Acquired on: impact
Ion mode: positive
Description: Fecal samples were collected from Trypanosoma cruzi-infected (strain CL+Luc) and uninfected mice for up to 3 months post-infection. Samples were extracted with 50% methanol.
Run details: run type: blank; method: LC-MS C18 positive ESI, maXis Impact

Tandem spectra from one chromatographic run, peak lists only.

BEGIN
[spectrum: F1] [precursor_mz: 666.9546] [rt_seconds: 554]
87.0494 : 100
175.1333 : 17
203.1292 : 24
261.1670 : 11
646.4427 : 15
646.9294 : 27
END

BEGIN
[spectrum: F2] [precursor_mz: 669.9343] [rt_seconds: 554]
87.0499 : 29
88.0526 : 4
200.1241 : 6
203.1272 : 5
261.1713 : 4
417.2455 : 3
646.4285 : 9
646.9276 : 5
669.9323 : 100
END

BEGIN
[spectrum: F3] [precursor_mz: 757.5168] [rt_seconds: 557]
86.1029 : 6
115.0805 : 3
117.0959 : 7
146.9848 : 13
175.1353 : 8
184.0767 : 100
185.0779 : 3
186.1307 : 4
233.1765 : 4
551.5071 : 4
573.4888 : 5
697.4722 : 6
711.9584 : 4
757.5215 : 68
END

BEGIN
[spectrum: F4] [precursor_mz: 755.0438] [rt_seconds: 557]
115.0772 : 12
117.0953 : 36
146.9849 : 38
175.1368 : 17
184.0769 : 100
186.1305 : 14
551.5106 : 22
573.4769 : 18
670.4424 : 10
697.4774 : 35
711.9580 : 14
END

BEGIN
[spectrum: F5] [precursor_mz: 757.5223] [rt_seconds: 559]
86.1019 : 3
117.0974 : 9
125.0023 : 3
146.9854 : 14
175.1340 : 7
184.0756 : 100
185.0792 : 4
186.1257 : 5
389.2554 : 4
551.5057 : 9
573.4854 : 7
574.4897 : 3
697.4782 : 6
757.5202 : 86
END

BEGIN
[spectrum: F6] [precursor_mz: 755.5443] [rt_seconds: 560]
117.0961 : 27
146.9860 : 37
175.1368 : 7
184.0778 : 100
186.1261 : 11
233.1791 : 16
447.2897 : 6
551.5095 : 12
552.5039 : 6
573.4841 : 8
574.4917 : 6
697.4751 : 19
698.4836 : 7
711.9612 : 9
END

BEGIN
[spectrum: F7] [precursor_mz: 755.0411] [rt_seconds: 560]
86.1030 : 9
87.0481 : 11
115.0789 : 12
117.0956 : 21
146.9852 : 36
175.1385 : 23
184.0766 : 100
233.1781 : 11
389.2513 : 11
551.5109 : 17
573.4870 : 21
574.4947 : 7
697.4790 : 17
711.9523 : 7
END

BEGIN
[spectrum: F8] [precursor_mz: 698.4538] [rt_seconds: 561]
87.0504 : 19
145.0890 : 5
203.1291 : 4
675.4354 : 5
675.9534 : 6
676.4478 : 4
698.4520 : 100
END

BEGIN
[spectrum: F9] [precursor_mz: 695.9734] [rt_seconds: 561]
87.0497 : 100
117.0958 : 18
200.1246 : 16
203.1332 : 36
457.2810 : 14
582.7189 : 14
675.9581 : 15
END

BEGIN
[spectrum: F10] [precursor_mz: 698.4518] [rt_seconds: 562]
81.0355 : 2
87.0499 : 22
200.1247 : 2
203.1307 : 3
417.2464 : 2
669.4318 : 2
675.9460 : 2
676.4503 : 2
698.4525 : 100
END

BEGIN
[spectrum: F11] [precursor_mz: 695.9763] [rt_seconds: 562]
87.0490 : 100
117.0949 : 12
145.0915 : 14
175.1360 : 13
200.1237 : 18
203.1297 : 38
675.4467 : 34
675.9573 : 21
END

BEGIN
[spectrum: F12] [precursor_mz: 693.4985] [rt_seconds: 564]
87.0500 : 100
117.0963 : 26
145.0898 : 19
203.1282 : 22
233.1702 : 12
261.1711 : 10
417.2504 : 19
475.2759 : 9
675.4484 : 18
690.4511 : 15
691.4562 : 35
END

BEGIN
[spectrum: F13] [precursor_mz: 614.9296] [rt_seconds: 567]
87.0511 : 32
157.1259 : 67
444.7737 : 42
522.7498 : 27
594.4055 : 89
611.3864 : 100
611.8849 : 68
612.3899 : 75
612.8994 : 38
END

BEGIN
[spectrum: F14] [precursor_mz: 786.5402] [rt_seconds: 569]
117.0962 : 9
146.9838 : 5
157.1095 : 3
175.1379 : 6
184.0744 : 13
185.0774 : 3
186.1284 : 5
233.1793 : 5
724.4941 : 3
783.1776 : 6
783.5198 : 4
783.5688 : 7
784.5741 : 3
786.5405 : 100
END

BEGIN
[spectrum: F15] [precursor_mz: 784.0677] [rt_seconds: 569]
87.0503 : 23
117.0946 : 70
146.9865 : 100
175.1351 : 54
184.0765 : 89
186.1271 : 42
233.1783 : 45
577.5215 : 32
599.5067 : 57
600.5044 : 24
723.4968 : 37
724.4960 : 31
764.5116 : 28
782.5629 : 45
END

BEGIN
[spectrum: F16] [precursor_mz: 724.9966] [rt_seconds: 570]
87.0491 : 100
88.0561 : 8
117.0963 : 12
145.0895 : 8
175.1366 : 13
200.1248 : 8
203.1298 : 20
261.1783 : 7
417.2420 : 7
533.3361 : 7
542.4945 : 7
704.4743 : 14
704.9734 : 10
705.4775 : 7
END

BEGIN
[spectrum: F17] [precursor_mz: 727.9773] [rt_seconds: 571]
87.0491 : 24
145.0891 : 4
175.1394 : 3
184.0773 : 4
200.1275 : 4
203.1300 : 8
417.2417 : 3
457.2726 : 2
704.4689 : 8
704.9667 : 6
724.8191 : 3
727.9741 : 100
END

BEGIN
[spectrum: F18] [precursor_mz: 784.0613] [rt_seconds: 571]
87.0485 : 24
117.0957 : 57
146.9857 : 100
175.1343 : 50
184.0761 : 77
186.1261 : 30
233.1783 : 22
577.5165 : 20
599.5005 : 27
723.4901 : 49
724.4946 : 19
END

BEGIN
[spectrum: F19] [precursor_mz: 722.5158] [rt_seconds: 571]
87.0496 : 100
88.0534 : 7
117.0974 : 20
145.0905 : 7
175.1352 : 12
184.8932 : 9
203.1290 : 19
261.1731 : 7
341.2007 : 7
349.2645 : 9
417.2469 : 7
END

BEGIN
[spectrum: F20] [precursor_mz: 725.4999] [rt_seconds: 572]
87.0498 : 100
117.0973 : 5
145.0887 : 7
175.1347 : 11
200.1260 : 6
203.1302 : 11
233.1773 : 5
261.1722 : 12
417.2472 : 8
475.2857 : 6
515.3176 : 6
533.3339 : 6
704.4767 : 12
704.9803 : 8
END

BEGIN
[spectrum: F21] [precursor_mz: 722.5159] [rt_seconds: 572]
81.0378 : 9
87.0500 : 100
99.0844 : 7
145.0899 : 7
157.1278 : 8
203.1292 : 32
229.1479 : 8
261.1732 : 7
341.1993 : 8
417.2487 : 8
533.3229 : 8
704.4744 : 6
720.4730 : 7
END

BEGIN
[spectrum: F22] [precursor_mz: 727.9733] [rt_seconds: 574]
87.0497 : 21
145.0905 : 3
184.0794 : 3
200.1234 : 3
203.1326 : 5
341.1977 : 3
417.2479 : 3
515.3143 : 2
533.3358 : 2
704.4659 : 3
704.9757 : 5
724.8174 : 2
725.4914 : 3
727.9750 : 100
END

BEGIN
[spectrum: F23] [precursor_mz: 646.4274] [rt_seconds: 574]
99.0867 : 4
157.1248 : 11
623.4271 : 8
646.4276 : 100
END

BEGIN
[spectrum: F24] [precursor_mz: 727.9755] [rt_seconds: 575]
87.0503 : 32
145.0884 : 3
200.1252 : 2
203.1284 : 6
341.1930 : 3
417.2399 : 3
666.4776 : 2
704.4705 : 3
704.9783 : 2
727.9765 : 100
END

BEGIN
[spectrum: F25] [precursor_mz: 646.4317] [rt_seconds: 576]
99.0862 : 5
157.1242 : 9
184.8915 : 5
215.1688 : 4
623.3992 : 6
644.7639 : 5
646.4282 : 100
END

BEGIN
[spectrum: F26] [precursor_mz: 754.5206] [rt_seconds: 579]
81.0373 : 9
87.0497 : 100
117.0955 : 23
145.0892 : 10
146.9875 : 12
175.1383 : 19
184.0763 : 22
200.1214 : 10
203.1307 : 27
261.1710 : 13
573.4882 : 9
697.4755 : 10
698.4907 : 10
733.5003 : 9
END

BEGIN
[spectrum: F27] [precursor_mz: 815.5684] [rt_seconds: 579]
115.0811 : 5
117.0966 : 7
175.1370 : 6
184.0765 : 20
186.1285 : 5
233.1795 : 4
389.2506 : 5
813.2260 : 4
815.5616 : 100
END

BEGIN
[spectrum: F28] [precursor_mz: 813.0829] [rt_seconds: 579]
117.0956 : 25
175.1352 : 17
184.0766 : 100
186.1274 : 8
233.1750 : 7
505.3366 : 9
727.4768 : 9
END

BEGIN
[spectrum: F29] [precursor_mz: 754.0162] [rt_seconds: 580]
87.0493 : 100
88.0527 : 14
117.0973 : 22
145.0901 : 16
146.9849 : 17
175.1364 : 13
200.1237 : 11
203.1294 : 31
261.1763 : 17
551.5047 : 9
697.4672 : 11
733.4941 : 10
734.5010 : 9
735.0132 : 9
END

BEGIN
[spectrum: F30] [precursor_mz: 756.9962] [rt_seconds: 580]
87.0492 : 24
99.0859 : 2
117.0943 : 3
146.9857 : 5
184.0770 : 33
185.0812 : 3
200.1258 : 3
203.1317 : 8
262.1754 : 2
417.2484 : 4
697.4844 : 2
711.9565 : 2
733.9931 : 3
756.9958 : 100
END

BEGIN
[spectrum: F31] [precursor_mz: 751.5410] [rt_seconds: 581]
81.0351 : 9
87.0492 : 100
117.0963 : 12
145.0857 : 9
146.9864 : 9
175.1361 : 9
200.1241 : 12
203.1344 : 26
215.1434 : 7
261.1741 : 15
475.2801 : 7
707.4545 : 8
711.9572 : 7
749.5027 : 10
END

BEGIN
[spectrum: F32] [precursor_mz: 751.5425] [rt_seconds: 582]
81.0372 : 7
87.0499 : 100
88.0539 : 8
115.0800 : 7
145.0903 : 14
175.1390 : 6
203.1315 : 25
233.1781 : 9
341.1982 : 8
417.2498 : 8
475.2870 : 6
591.3722 : 8
748.5113 : 6
749.4798 : 6
END

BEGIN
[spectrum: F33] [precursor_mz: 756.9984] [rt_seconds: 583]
87.0495 : 31
88.0538 : 3
117.0952 : 3
146.9846 : 5
184.0757 : 37
200.1244 : 6
203.1283 : 7
233.1772 : 3
261.1708 : 3
399.2344 : 3
417.2476 : 4
591.3746 : 3
733.4965 : 4
756.9973 : 100
END

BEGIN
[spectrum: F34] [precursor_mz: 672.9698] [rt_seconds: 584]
117.0966 : 13
157.1044 : 12
157.1262 : 26
442.7780 : 12
669.4279 : 100
669.9352 : 76
670.4415 : 50
670.9424 : 22
END

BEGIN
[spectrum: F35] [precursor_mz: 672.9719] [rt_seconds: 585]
87.0492 : 24
117.0975 : 24
157.1268 : 63
652.4444 : 23
669.4382 : 95
669.9321 : 100
670.4346 : 81
670.9436 : 33
END

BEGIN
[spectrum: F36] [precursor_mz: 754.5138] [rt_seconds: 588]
87.0505 : 100
117.0965 : 27
146.9858 : 19
175.1381 : 10
184.0729 : 14
203.1324 : 24
284.8097 : 10
642.6891 : 10
649.4125 : 12
697.5046 : 13
699.4908 : 9
711.9507 : 10
734.0049 : 19
END

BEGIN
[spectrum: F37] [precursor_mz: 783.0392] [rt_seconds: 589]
87.0496 : 100
145.0907 : 13
146.9857 : 15
175.1351 : 13
184.0769 : 12
200.1248 : 12
203.1313 : 33
204.1334 : 11
229.1456 : 15
258.1629 : 12
261.1723 : 18
417.2455 : 11
762.5045 : 14
783.0385 : 11
END

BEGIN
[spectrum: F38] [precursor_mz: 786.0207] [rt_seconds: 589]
87.0501 : 26
145.0923 : 3
146.9849 : 3
184.0787 : 3
200.1223 : 4
203.1324 : 12
258.1629 : 3
341.1933 : 4
782.8748 : 5
783.1994 : 5
783.5299 : 12
784.0321 : 3
784.1901 : 3
786.0176 : 100
END

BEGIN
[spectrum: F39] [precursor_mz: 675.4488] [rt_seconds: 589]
87.0471 : 8
99.0875 : 5
157.1262 : 11
675.4513 : 100
END

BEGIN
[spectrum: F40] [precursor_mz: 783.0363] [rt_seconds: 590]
87.0497 : 100
115.0801 : 10
117.0971 : 20
145.0891 : 17
146.9855 : 16
175.1372 : 17
200.1239 : 12
203.1290 : 39
233.1770 : 8
261.1758 : 11
319.2103 : 10
341.1899 : 7
599.5032 : 8
762.5119 : 7
END

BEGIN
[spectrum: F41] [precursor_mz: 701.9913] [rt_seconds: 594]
99.0841 : 42
115.0784 : 15
157.1271 : 79
184.0785 : 20
226.9529 : 14
355.0760 : 13
371.2469 : 18
682.4665 : 13
698.4490 : 64
698.9543 : 100
699.4553 : 45
END

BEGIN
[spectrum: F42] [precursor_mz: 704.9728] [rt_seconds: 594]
87.0497 : 9
157.1249 : 24
226.9555 : 14
355.0708 : 9
362.9312 : 5
681.4761 : 11
704.9743 : 100
END

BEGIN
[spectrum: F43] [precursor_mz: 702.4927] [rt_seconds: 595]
99.0851 : 34
117.0953 : 16
157.1271 : 78
184.0785 : 19
226.9568 : 15
429.2890 : 20
681.9673 : 15
698.9551 : 100
699.4594 : 67
699.9603 : 25
END

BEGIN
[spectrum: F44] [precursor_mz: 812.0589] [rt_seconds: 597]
81.0369 : 10
87.0500 : 100
99.0860 : 8
117.0962 : 22
145.0907 : 21
184.0766 : 30
200.1279 : 24
203.1317 : 34
233.1811 : 13
261.1779 : 12
341.1871 : 9
533.3227 : 8
791.5367 : 8
812.0538 : 11
END

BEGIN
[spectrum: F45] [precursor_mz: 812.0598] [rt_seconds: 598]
87.0503 : 100
88.0538 : 14
117.0946 : 28
157.1267 : 12
184.0767 : 20
200.1231 : 19
203.1300 : 53
229.1461 : 15
233.1763 : 11
261.1740 : 12
341.1960 : 12
417.2496 : 16
475.2863 : 9
515.3120 : 9
END

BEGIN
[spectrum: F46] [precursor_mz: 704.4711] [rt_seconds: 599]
117.0951 : 5
157.1271 : 19
226.9565 : 8
704.4710 : 100
END

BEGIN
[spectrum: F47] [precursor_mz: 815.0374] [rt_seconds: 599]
87.0491 : 26
117.0957 : 3
145.0910 : 2
184.0766 : 3
200.1250 : 3
203.1325 : 6
204.1336 : 2
261.1701 : 3
417.2474 : 3
475.3022 : 2
812.0475 : 4
812.5778 : 3
813.0685 : 2
815.0386 : 100
END

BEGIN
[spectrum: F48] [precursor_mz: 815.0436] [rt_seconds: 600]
87.0490 : 26
88.0537 : 2
115.0763 : 3
145.0897 : 6
184.0789 : 4
200.1254 : 5
203.1314 : 12
261.1737 : 2
319.2158 : 3
417.2454 : 2
591.3672 : 2
791.5385 : 3
812.5616 : 2
815.0359 : 100
END

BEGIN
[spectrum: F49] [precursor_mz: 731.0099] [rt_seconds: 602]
87.0489 : 13
115.0796 : 13
117.0962 : 13
157.1272 : 57
175.1441 : 12
184.0762 : 52
215.1637 : 18
226.9553 : 18
727.4763 : 50
727.9747 : 100
728.4792 : 64
728.9824 : 22
729.4662 : 12
END

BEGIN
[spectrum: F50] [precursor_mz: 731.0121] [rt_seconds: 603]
87.0505 : 20
115.0827 : 15
117.0952 : 14
157.1276 : 53
184.0757 : 35
215.1671 : 18
226.9538 : 21
710.4845 : 14
727.4698 : 98
727.9711 : 100
728.4808 : 61
728.9814 : 24
END

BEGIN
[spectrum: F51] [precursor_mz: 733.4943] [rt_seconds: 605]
87.0499 : 8
117.0962 : 5
157.1242 : 12
184.0750 : 19
206.1443 : 4
226.9523 : 6
396.0846 : 5
733.4902 : 100
END

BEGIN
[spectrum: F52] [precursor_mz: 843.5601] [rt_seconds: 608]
87.0490 : 28
99.0846 : 3
145.0898 : 6
200.1236 : 8
203.1303 : 8
341.2009 : 4
475.2952 : 3
533.3199 : 3
730.6896 : 3
841.0946 : 5
841.5868 : 7
843.5574 : 100
END

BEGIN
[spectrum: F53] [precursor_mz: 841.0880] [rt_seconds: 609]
87.0493 : 100
88.0530 : 16
115.0786 : 14
117.0956 : 21
200.1247 : 31
203.1293 : 49
229.1428 : 13
258.1700 : 12
261.1740 : 30
319.2109 : 14
417.2465 : 20
533.3262 : 17
649.4192 : 13
END

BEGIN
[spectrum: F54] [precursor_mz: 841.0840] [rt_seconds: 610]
87.0497 : 100
99.0843 : 9
117.0974 : 11
145.0898 : 7
175.1370 : 15
200.1251 : 17
203.1317 : 37
226.9570 : 10
229.1465 : 12
258.1635 : 9
261.1691 : 17
319.2210 : 7
417.2513 : 8
475.2823 : 7
END

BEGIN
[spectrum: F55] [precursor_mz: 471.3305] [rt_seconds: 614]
184.8960 : 6
471.3301 : 100
END

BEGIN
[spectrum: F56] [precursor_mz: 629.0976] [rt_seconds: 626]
90.9822 : 5
117.0953 : 10
158.9689 : 9
175.1336 : 7
226.9561 : 9
322.8681 : 13
621.4211 : 6
629.0949 : 100
END

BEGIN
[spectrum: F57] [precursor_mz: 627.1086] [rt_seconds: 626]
158.9679 : 39
175.1322 : 21
186.1270 : 26
216.9255 : 46
226.9531 : 100
625.4109 : 22
END

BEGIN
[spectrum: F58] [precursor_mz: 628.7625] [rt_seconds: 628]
80.9521 : 4
117.0957 : 5
157.1279 : 4
158.9684 : 8
175.1381 : 5
226.9512 : 10
233.1762 : 8
389.2525 : 4
429.2907 : 4
447.2908 : 5
583.3792 : 4
625.9144 : 5
626.4113 : 5
628.7632 : 100
END

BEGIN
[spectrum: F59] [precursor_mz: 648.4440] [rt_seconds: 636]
117.0974 : 13
158.9694 : 9
175.1400 : 8
186.1316 : 8
216.9262 : 8
226.9528 : 11
233.1822 : 8
313.2027 : 10
645.4794 : 7
646.3336 : 8
646.3784 : 8
646.4269 : 31
646.9263 : 27
648.4446 : 100
END

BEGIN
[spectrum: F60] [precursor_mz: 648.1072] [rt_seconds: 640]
117.0938 : 12
175.1357 : 9
216.9237 : 8
226.9517 : 8
342.2272 : 5
389.2521 : 5
409.2645 : 5
447.2978 : 6
563.3732 : 6
646.3421 : 5
646.4282 : 22
648.1097 : 100
END

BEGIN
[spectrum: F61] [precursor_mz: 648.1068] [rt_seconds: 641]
81.0374 : 5
87.0486 : 9
90.9830 : 4
117.0964 : 11
158.9656 : 5
175.1368 : 11
216.9262 : 6
291.2136 : 4
438.2946 : 6
447.2891 : 4
646.4212 : 15
648.1095 : 100
END

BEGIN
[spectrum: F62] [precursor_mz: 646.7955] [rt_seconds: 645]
117.0947 : 100
158.9693 : 93
186.1250 : 92
226.9574 : 84
371.2371 : 81
496.3327 : 81
END

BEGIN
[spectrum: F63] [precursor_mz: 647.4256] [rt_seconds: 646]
87.0496 : 7
90.9834 : 9
117.0936 : 7
175.1388 : 8
216.9321 : 8
226.9534 : 11
313.1972 : 7
330.8877 : 7
632.7612 : 6
647.4299 : 100
END

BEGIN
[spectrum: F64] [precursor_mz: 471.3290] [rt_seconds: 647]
184.8935 : 4
471.3291 : 100
END

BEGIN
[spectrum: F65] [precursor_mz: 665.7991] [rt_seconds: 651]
81.0349 : 15
87.0497 : 50
90.9810 : 19
117.0957 : 35
157.1076 : 28
158.9682 : 34
175.1325 : 13
186.1249 : 21
226.9531 : 100
396.0983 : 14
442.7758 : 14
651.4412 : 15
662.4422 : 17
END

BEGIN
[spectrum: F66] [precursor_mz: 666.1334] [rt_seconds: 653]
87.0487 : 35
117.0948 : 31
158.9659 : 34
175.1363 : 15
203.1288 : 13
226.9541 : 100
313.1955 : 12
389.2542 : 13
394.2430 : 12
417.2507 : 12
649.4227 : 11
663.4338 : 14
END

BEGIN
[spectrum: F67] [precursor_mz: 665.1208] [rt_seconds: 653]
87.0487 : 39
90.9817 : 24
117.0964 : 38
158.9678 : 32
226.9535 : 100
233.1827 : 17
331.2136 : 16
380.2436 : 19
429.2743 : 14
447.2918 : 14
539.3408 : 15
661.4528 : 15
663.4317 : 20
END

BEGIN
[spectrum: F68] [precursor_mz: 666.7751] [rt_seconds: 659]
87.0485 : 21
90.9824 : 7
99.0862 : 5
117.0953 : 6
158.9658 : 16
203.1319 : 9
216.9268 : 7
226.9540 : 37
389.2515 : 6
475.2905 : 6
481.3180 : 7
487.3310 : 5
666.7725 : 100
END

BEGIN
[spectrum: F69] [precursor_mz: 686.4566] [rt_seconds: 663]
87.0495 : 19
117.0955 : 5
158.9688 : 6
175.1374 : 6
200.1259 : 5
203.1300 : 6
216.9240 : 7
226.9535 : 5
233.1769 : 4
670.7964 : 4
683.9463 : 5
684.4592 : 5
684.9563 : 5
686.4562 : 100
END

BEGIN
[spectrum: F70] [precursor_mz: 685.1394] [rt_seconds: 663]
87.0484 : 100
117.0965 : 60
158.9673 : 41
175.1370 : 43
200.1229 : 27
203.1331 : 28
216.9239 : 46
226.9526 : 49
229.1407 : 22
255.1601 : 22
261.1760 : 22
510.3326 : 31
671.1177 : 53
671.4417 : 30
END

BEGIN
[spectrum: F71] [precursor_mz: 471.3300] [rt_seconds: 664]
135.0085 : 7
425.3237 : 4
471.3301 : 100
END

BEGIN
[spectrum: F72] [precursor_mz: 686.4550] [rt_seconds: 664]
87.0501 : 15
117.0954 : 9
158.9666 : 5
175.1386 : 11
203.1304 : 10
216.9237 : 6
226.9568 : 7
233.1780 : 8
649.4125 : 5
670.7792 : 6
671.1135 : 5
671.4576 : 6
684.4550 : 7
686.4552 : 100
END

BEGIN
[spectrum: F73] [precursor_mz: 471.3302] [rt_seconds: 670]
90.9829 : 4
471.3293 : 100
END

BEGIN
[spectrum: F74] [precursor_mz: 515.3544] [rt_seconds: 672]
175.0363 : 6
176.0427 : 3
469.3162 : 5
513.3410 : 4
515.3542 : 100
END

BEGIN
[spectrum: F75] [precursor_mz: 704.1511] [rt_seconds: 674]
87.0496 : 33
117.0939 : 10
145.0891 : 15
158.9662 : 21
203.1303 : 24
226.9534 : 100
233.1772 : 8
362.9233 : 16
430.9137 : 10
686.1210 : 9
690.1278 : 9
690.4551 : 13
690.7952 : 10
END

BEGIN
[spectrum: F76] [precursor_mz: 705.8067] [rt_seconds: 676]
87.0498 : 20
90.9820 : 7
117.0935 : 5
145.0919 : 5
158.9678 : 10
200.1253 : 5
203.1287 : 7
226.9532 : 31
362.9253 : 6
452.7915 : 4
686.7938 : 6
687.1390 : 4
690.4700 : 5
705.8009 : 100
END

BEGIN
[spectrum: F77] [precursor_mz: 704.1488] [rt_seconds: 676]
87.0490 : 50
90.9817 : 10
117.0947 : 14
158.9670 : 15
175.1355 : 10
200.1228 : 9
203.1336 : 13
226.9545 : 100
233.1750 : 13
261.1723 : 9
341.1987 : 10
362.9267 : 12
690.1408 : 10
690.7935 : 10
END

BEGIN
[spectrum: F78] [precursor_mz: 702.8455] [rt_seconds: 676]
81.0384 : 13
87.0499 : 76
157.1250 : 10
158.9667 : 24
175.1372 : 17
200.1223 : 10
203.1297 : 22
226.9548 : 100
233.1774 : 18
261.1776 : 11
359.2006 : 10
362.9254 : 14
690.4545 : 13
699.4644 : 26
END

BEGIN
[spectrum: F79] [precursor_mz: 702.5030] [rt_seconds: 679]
87.0493 : 48
117.0924 : 16
145.0909 : 14
158.9688 : 22
175.1384 : 18
203.1306 : 14
226.9543 : 100
229.1442 : 12
362.9292 : 21
417.2496 : 19
690.1343 : 20
698.9604 : 48
699.4506 : 42
699.9584 : 21
END

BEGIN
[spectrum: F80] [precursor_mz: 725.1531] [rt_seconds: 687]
87.0501 : 36
117.0969 : 8
158.9677 : 7
200.1242 : 10
203.1299 : 8
226.9564 : 22
229.1480 : 6
261.1680 : 9
341.1942 : 7
704.9714 : 5
705.4673 : 11
706.1347 : 7
709.8177 : 8
725.1528 : 100
END

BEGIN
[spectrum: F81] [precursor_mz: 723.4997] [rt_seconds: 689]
87.0493 : 100
115.0791 : 15
200.1249 : 16
203.1283 : 28
216.9230 : 22
226.9528 : 63
229.1493 : 15
261.1702 : 14
417.2516 : 16
423.2601 : 15
510.8264 : 16
591.3750 : 15
709.4641 : 15
709.8143 : 23
END

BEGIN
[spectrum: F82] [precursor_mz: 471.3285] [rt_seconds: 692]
135.0078 : 4
469.3429 : 5
471.3290 : 100
END

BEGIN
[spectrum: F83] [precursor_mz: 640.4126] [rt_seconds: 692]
132.9906 : 5
157.1263 : 6
226.9520 : 6
298.9728 : 6
390.8504 : 9
640.4092 : 100
END

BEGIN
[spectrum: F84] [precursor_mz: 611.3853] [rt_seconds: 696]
87.0491 : 15
90.9822 : 5
135.0079 : 5
200.9554 : 8
226.9569 : 5
402.8165 : 6
452.7949 : 5
588.3925 : 5
611.3900 : 100
END

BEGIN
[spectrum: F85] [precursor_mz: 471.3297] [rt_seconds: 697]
132.9918 : 7
135.0072 : 7
336.0690 : 4
469.3650 : 4
471.3288 : 100
END

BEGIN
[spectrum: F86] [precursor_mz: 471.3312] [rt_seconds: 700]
135.0062 : 8
427.2674 : 5
471.3317 : 100
END

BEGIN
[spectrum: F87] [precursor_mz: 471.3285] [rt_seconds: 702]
135.0074 : 10
469.3925 : 4
471.3301 : 100
END

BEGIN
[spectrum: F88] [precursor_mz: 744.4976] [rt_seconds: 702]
81.0386 : 6
87.0492 : 12
158.9702 : 5
203.1342 : 8
226.9530 : 5
341.1979 : 7
417.2404 : 6
724.8136 : 11
725.1447 : 8
725.4758 : 6
725.8179 : 5
728.8318 : 6
729.1619 : 9
744.4990 : 100
END

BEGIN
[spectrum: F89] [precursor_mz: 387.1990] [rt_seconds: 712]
295.1919 : 6
341.1949 : 39
385.2104 : 6
385.2550 : 32
385.2953 : 7
387.1994 : 100
END

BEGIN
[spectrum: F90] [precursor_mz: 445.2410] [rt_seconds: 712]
158.9695 : 5
175.0368 : 9
176.0698 : 7
399.2348 : 31
400.2408 : 10
443.2661 : 7
443.3029 : 17
443.3326 : 28
445.2425 : 100
END

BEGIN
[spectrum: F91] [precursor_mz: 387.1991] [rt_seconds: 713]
80.9548 : 5
184.8961 : 6
283.1540 : 9
341.1942 : 29
385.2599 : 35
387.1989 : 100
END

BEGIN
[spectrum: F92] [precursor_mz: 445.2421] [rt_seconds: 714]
80.9532 : 4
90.9818 : 4
175.0373 : 14
176.0690 : 7
341.2007 : 5
399.2334 : 25
400.2376 : 5
443.2569 : 5
443.2983 : 17
443.3396 : 15
445.2427 : 100
END

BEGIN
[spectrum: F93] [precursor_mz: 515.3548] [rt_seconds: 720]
90.9813 : 3
158.9683 : 4
175.0369 : 6
176.0698 : 4
469.3168 : 3
513.3359 : 3
515.3546 : 100
END

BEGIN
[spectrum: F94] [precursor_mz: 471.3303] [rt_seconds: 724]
90.9835 : 5
135.0078 : 5
471.3290 : 100
END
